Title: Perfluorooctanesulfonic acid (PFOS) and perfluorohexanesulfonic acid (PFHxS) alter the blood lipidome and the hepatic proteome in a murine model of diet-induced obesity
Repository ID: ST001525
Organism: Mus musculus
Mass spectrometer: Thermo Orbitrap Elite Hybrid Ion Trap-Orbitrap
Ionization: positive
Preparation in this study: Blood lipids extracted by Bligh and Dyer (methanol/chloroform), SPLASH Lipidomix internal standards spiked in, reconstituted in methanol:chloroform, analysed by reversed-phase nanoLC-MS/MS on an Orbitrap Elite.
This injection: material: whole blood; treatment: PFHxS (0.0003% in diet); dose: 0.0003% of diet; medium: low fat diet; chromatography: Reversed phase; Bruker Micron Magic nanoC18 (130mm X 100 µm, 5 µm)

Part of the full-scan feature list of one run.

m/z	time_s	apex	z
687.201	3244	5.7e2	-
430.888	3245	1.4e3	-
744.989	3245	9.6e2	-
432.885	3245	9.3e2	-
393.297	3245	6.3e2	-
860.566	3245	6.1e2	-
1001.104	3247	1.1e3	-
803.243	3247	8.1e2	-
418.033	3247	8.1e2	-
788.512	3247	8.0e2	-
901.549	3247	7.4e2	-
882.078	3247	6.8e2	-
654.398	3247	5.1e2	-
543.118	3248	6.7e2	-
1023.620	3248	6.0e2	-
496.340	3250	9.2e3	-
518.322	3250	1.6e3	-
418.995	3251	7.8e2	-
892.231	3251	6.4e2	-
479.332	3251	6.4e2	-
766.500	3256	1.1e3	-
868.075	3256	5.9e2	-
391.284	3256	5.5e2	-
614.179	3256	5.3e2	-
547.359	3257	5.6e2	-
860.064	3267	5.5e2	-
669.174	3269	5.3e2	-
560.871	3273	5.1e2	-
1075.646	3277	5.4e2	-
794.025	3277	5.1e2	-
596.155	3284	5.4e2	-
